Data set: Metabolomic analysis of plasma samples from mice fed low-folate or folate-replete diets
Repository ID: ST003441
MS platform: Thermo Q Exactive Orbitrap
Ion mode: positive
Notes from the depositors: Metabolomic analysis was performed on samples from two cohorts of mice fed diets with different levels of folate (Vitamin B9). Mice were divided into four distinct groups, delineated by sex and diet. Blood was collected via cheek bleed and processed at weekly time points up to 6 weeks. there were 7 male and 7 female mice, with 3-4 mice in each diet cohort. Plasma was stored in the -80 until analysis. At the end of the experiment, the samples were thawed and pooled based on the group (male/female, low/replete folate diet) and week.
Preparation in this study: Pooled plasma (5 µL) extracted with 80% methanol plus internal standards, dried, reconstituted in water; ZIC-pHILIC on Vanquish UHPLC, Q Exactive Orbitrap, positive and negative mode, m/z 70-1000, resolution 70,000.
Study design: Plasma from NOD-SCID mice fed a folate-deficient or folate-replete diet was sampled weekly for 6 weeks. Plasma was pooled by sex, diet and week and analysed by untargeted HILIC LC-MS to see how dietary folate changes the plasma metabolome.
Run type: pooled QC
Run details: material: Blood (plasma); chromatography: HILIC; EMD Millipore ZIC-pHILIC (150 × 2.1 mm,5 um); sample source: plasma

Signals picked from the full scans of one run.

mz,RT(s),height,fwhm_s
853.494,535,4.6e5,14
853.620,535,3.9e5,15
445.164,535,3.4e5,22
367.164,535,3.2e5,19
221.018,535,2.3e5,12
822.855,536,5.5e5,4
187.070,536,4.9e5,15
284.106,536,4.5e5,13
327.140,536,2.0e5,7
296.066,537,5.2e5,12
132.094,537,5.0e5,9
970.251,537,4.5e5,8
782.568,537,4.4e5,15
758.717,537,4.0e5,8
708.323,537,3.2e5,16
117.076,537,2.8e5,19
156.128,537,2.7e5,17
708.133,538,4.4e5,16
156.083,539,5.7e5,19
259.108,539,4.7e5,10
170.096,539,4.0e5,762
361.087,539,3.5e5,12
156.025,539,2.9e5,21
135.096,539,2.8e5,8
115.050,539,2.2e5,9
873.429,540,5.7e5,17
125.000,540,5.2e5,13
72.055,540,3.9e5,10
384.007,540,3.5e5,21
170.092,540,2.6e5,29
712.238,543,3.4e5,12
822.802,544,3.7e5,12
217.129,545,5.8e5,12
458.167,545,4.4e5,12
826.208,545,3.8e5,15
708.183,545,3.4e5,10
873.727,545,3.0e5,16
156.071,545,2.7e5,7
400.244,545,2.1e5,16
309.023,545,1.5e5,8
252.078,547,3.5e5,12
186.106,547,3.1e5,9
212.178,547,2.9e5,16
573.052,547,2.6e5,12
212.081,547,2.5e5,12
143.019,547,2.2e5,9
221.063,547,1.9e5,7
400.977,547,1.9e5,8
165.051,547,1.7e5,7
383.115,549,5.6e5,15
219.027,549,5.5e5,9
323.000,549,5.3e5,16
297.004,549,3.8e5,16
435.057,549,2.3e5,9
518.114,549,2.3e5,6
423.182,549,1.9e5,55
385.150,550,3.6e5,9
290.076,550,3.5e5,12
398.058,550,2.9e5,10
494.079,550,2.8e5,7
247.129,550,2.6e5,8
261.121,550,2.1e5,13
602.190,551,4.0e5,16
781.861,551,3.7e5,23
403.014,551,3.4e5,19
781.812,551,3.4e5,14
180.087,551,2.9e5,14
406.079,551,2.6e5,13
200.044,551,2.6e5,8
380.048,551,2.4e5,13
487.089,551,2.2e5,9
162.076,551,2.1e5,9
323.095,551,1.9e5,9
131.107,551,1.9e5,6
439.210,551,1.8e5,8
130.043,552,3.9e5,14
331.111,552,3.5e5,12
198.097,552,3.4e5,15
212.109,552,3.3e5,33
405.199,552,3.2e5,21
193.095,552,3.1e5,19
144.066,552,2.2e5,27
241.154,552,1.6e5,6
873.529,553,4.0e5,22
781.912,553,2.8e5,12
184.046,553,1.8e5,9
147.070,554,5.3e5,6
782.012,554,4.2e5,12
675.990,554,2.4e5,9
286.151,554,2.0e5,6
132.102,556,5.3e5,12
970.699,556,2.2e5,9
822.748,556,2.1e5,12
207.124,556,2.1e5,137
161.092,556,2.0e5,9
760.583,556,1.9e5,28
130.056,557,5.4e5,16
225.123,557,5.2e5,13
147.084,557,4.1e5,13
970.254,557,3.5e5,5
147.067,557,2.5e5,11
715.613,557,2.2e5,12
349.109,557,2.1e5,6
130.089,558,5.5e5,14
744.727,558,5.3e5,28
147.123,558,4.4e5,15
750.198,558,3.9e5,25
743.744,558,2.9e5,9
359.091,558,2.5e5,7
402.127,558,1.7e5,5
80.049,558,1.6e5,10
744.680,559,5.6e5,8
744.538,559,5.4e5,10
762.243,559,3.7e5,13
744.488,559,3.7e5,17
781.712,559,3.6e5,12
744.439,559,3.5e5,7
110.027,559,2.5e5,10
868.513,559,1.7e5,22
74.096,559,1.7e5,21
743.693,560,4.6e5,7
311.123,560,4.5e5,14
315.127,560,4.4e5,11
173.092,560,4.0e5,15
653.609,560,2.7e5,12
338.037,560,2.4e5,6
358.164,561,4.8e5,16
316.054,561,3.8e5,9
225.054,561,3.5e5,14
875.125,561,2.9e5,15
294.060,561,2.4e5,7
506.088,561,2.1e5,14
968.474,563,4.0e5,8
743.637,563,3.4e5,7
710.785,563,2.9e5,16
293.145,563,2.8e5,11
853.433,564,4.8e5,13
683.315,564,3.8e5,14
177.123,564,2.4e5,13
787.713,564,2.1e5,9
185.960,564,1.9e5,18
130.060,564,1.6e5,6
231.143,564,1.5e5,12
853.681,565,2.9e5,9
127.087,565,1.7e5,8
420.015,566,3.4e5,15
910.259,566,2.6e5,5
108.011,566,2.6e5,14
441.997,566,2.3e5,11
142.098,566,1.5e5,72
251.037,567,5.1e5,12
968.361,567,4.2e5,6
708.276,567,4.2e5,6
273.018,567,3.4e5,11
87.055,567,3.1e5,11
744.392,567,2.9e5,9
484.106,567,2.9e5,15
710.875,567,2.7e5,18
295.000,567,1.8e5,12
136.022,567,1.8e5,100
711.013,567,1.8e5,11
158.081,567,1.6e5,25
125.090,567,1.4e5,32
795.059,568,2.7e5,6
316.982,568,2.6e5,18
803.409,568,2.4e5,13
523.048,570,4.8e5,11
576.193,570,4.3e5,13
773.074,570,3.4e5,7
360.150,570,2.7e5,11
167.049,570,2.4e5,11
708.183,570,2.1e5,11
381.079,571,2.0e5,11
781.914,571,1.9e5,11
241.155,571,1.6e5,118
873.427,572,2.6e5,8
679.837,572,1.9e5,14
178.123,572,1.3e5,21
787.600,572,1.3e5,13
295.096,573,2.2e5,5
219.134,573,2.1e5,13
268.103,573,1.0e5,6
744.583,574,3.0e5,13
212.080,574,1.4e5,6
81.045,574,1.2e5,43
177.025,574,8.3e4,6
744.632,576,4.0e5,8
751.489,576,1.6e5,7
744.873,576,1.1e5,8
87.044,576,1.1e5,11
710.830,577,2.5e5,20
853.370,577,2.4e5,13
708.277,577,1.2e5,16
318.938,577,8.7e4,9
226.116,578,2.2e5,12
968.361,578,1.7e5,13
119.090,578,1.1e5,30
242.125,578,1.1e5,14
716.511,578,1.0e5,10
173.137,578,9.5e4,10
781.811,579,3.4e5,6
257.149,579,2.2e5,114
100.076,579,1.8e5,98
123.964,579,1.7e5,114
126.066,579,9.9e4,12
212.033,579,7.2e4,6
679.923,580,2.2e5,10
244.079,580,1.6e5,13
653.475,580,1.5e5,12
190.071,580,1.5e5,10
787.662,580,1.3e5,5
144.928,580,1.2e5,11
391.960,580,9.5e4,13
178.059,580,8.8e4,13
304.899,580,8.7e4,11
782.062,581,1.8e5,10
683.314,581,1.2e5,8
136.062,581,1.1e5,14
193.095,583,2.1e5,21
142.086,583,1.4e5,94
382.877,583,1.2e5,5
255.134,583,1.2e5,8
212.112,583,1.0e5,21
128.082,583,8.5e4,7
781.711,584,2.5e5,10
710.785,584,2.0e5,18
252.049,584,1.8e5,17
600.617,584,1.8e5,20
212.015,584,1.7e5,12
128.071,584,1.1e5,17
266.123,584,1.0e5,7
140.082,584,9.2e4,17
270.148,584,8.6e4,11
606.942,585,3.7e5,14
241.079,585,1.7e5,8
676.127,585,1.3e5,12
898.917,586,5.4e5,21
204.134,586,5.0e5,23
600.283,586,3.5e5,20
803.468,586,2.6e5,11
970.587,586,1.3e5,17
261.121,586,1.2e5,13
226.180,586,7.8e4,7
175.071,587,5.6e5,12
399.144,587,5.4e5,12
150.014,587,5.1e5,12
88.039,587,4.3e5,11
288.075,587,2.9e5,12
245.161,587,1.9e5,28
743.589,587,1.4e5,8
251.054,587,1.4e5,23
175.108,587,1.2e5,7
361.101,587,1.0e5,6
329.149,589,2.9e5,10
710.693,589,1.3e5,7
79.043,589,1.3e5,7
744.539,590,3.1e5,7
853.618,590,1.5e5,14
238.045,590,1.3e5,6
103.955,591,3.3e5,145
781.913,591,1.9e5,10
873.328,591,1.9e5,10
216.063,591,1.5e5,6
868.624,592,3.3e5,9
212.178,592,2.1e5,26
212.081,592,2.0e5,31
205.086,592,1.2e5,58
159.069,593,4.0e5,9
873.527,593,2.0e5,12
153.071,593,1.8e5,7
164.092,593,1.7e5,19
853.559,593,1.6e5,7
744.871,593,1.2e5,7
89.055,595,2.9e5,12
192.024,595,2.6e5,12
744.489,595,2.4e5,19
822.800,595,2.4e5,11
329.005,595,2.3e5,275
750.393,595,2.1e5,8
203.223,595,2.0e5,93
868.569,595,1.9e5,17
142.050,595,1.8e5,15
149.057,595,1.8e5,5
159.067,595,1.4e5,9
681.859,595,1.4e5,14
125.107,595,1.3e5,93
163.133,595,1.1e5,99
277.199,595,8.4e4,11
373.180,596,4.5e5,7
387.190,596,4.3e5,12
159.082,596,4.0e5,12
409.172,596,3.2e5,12
121.966,596,2.8e5,154
400.244,596,2.2e5,147
107.065,596,2.1e5,12
351.198,596,2.0e5,6
153.064,596,1.8e5,11
873.732,596,1.6e5,6
743.741,596,1.5e5,14
853.369,596,1.3e5,15
231.143,596,1.2e5,23
206.055,596,9.6e4,7
158.093,597,2.7e5,14
803.289,597,2.5e5,14
199.082,597,1.7e5,12
803.525,597,1.4e5,8
200.103,598,5.5e5,13
133.097,598,5.1e5,12
130.098,598,4.4e5,11
160.074,598,4.4e5,13
714.373,598,3.3e5,14
710.918,598,2.6e5,7
168.138,598,2.5e5,154
181.058,598,2.2e5,12
910.398,598,1.9e5,20
254.080,598,1.9e5,8
236.041,598,1.6e5,8
782.830,598,1.5e5,8
239.099,598,1.4e5,8
873.427,598,1.3e5,14
237.196,598,1.1e5,20
173.137,598,9.2e4,11
781.813,599,3.7e5,13
246.145,599,2.7e5,9
750.202,599,2.0e5,12
781.863,599,1.9e5,17
313.176,599,1.8e5,129
176.041,599,1.8e5,8
290.269,599,1.8e5,249
826.323,599,1.5e5,12
262.051,599,1.4e5,18
217.107,599,1.1e5,73
128.071,599,9.3e4,62
853.496,602,3.0e5,6
285.119,602,2.5e5,12
357.122,602,1.6e5,14
231.124,602,1.2e5,94
178.134,603,3.4e5,49
758.829,603,2.6e5,7
365.207,603,2.4e5,163
744.726,603,1.9e5,12
98.060,603,1.4e5,12
206.040,603,1.2e5,5
190.108,603,9.2e4,11
803.407,604,2.7e5,8
184.058,604,2.4e5,10
744.775,604,2.1e5,4
148.080,604,1.1e5,23
190.050,604,1.0e5,62
139.018,604,9.5e4,48
80.049,604,8.3e4,49
750.440,605,2.0e5,10
743.542,605,1.8e5,8
178.009,605,1.2e5,8
134.045,606,3.3e5,11
183.019,606,2.8e5,11
145.986,606,2.2e5,153
92.046,606,1.9e5,10
676.081,606,1.3e5,10
205.001,606,8.9e4,7
74.096,608,4.6e5,12
708.326,608,2.1e5,12
653.649,608,1.5e5,8
158.081,608,1.1e5,49
171.138,608,1.1e5,81
149.060,608,9.4e4,50
366.109,608,8.9e4,7
160.097,608,8.3e4,12
243.109,609,5.1e5,13
202.180,609,2.1e5,237
744.536,609,1.7e5,22
708.278,609,1.6e5,11
251.000,609,8.9e4,44
104.107,610,3.8e5,4
195.003,610,2.2e5,10
98.984,610,1.6e5,11
212.081,610,1.4e5,28
750.346,610,1.3e5,7
216.985,610,1.2e5,10
381.079,610,8.7e4,7
212.112,610,8.4e4,22
173.021,611,1.9e5,10
993.295,611,1.0e5,10
883.206,611,9.4e4,10
781.761,612,1.6e5,12
270.101,612,1.4e5,8
782.061,612,1.1e5,14
219.174,612,9.4e4,37
126.953,612,7.7e4,5
272.150,612,7.2e4,25
758.606,615,1.8e5,10
680.054,615,1.7e5,10
148.935,615,1.3e5,7
260.070,615,1.3e5,11
205.118,615,1.1e5,5
204.931,615,9.7e4,8
708.518,615,8.6e4,11
234.918,615,8.5e4,11
166.071,616,1.4e5,18
750.247,616,9.3e4,7
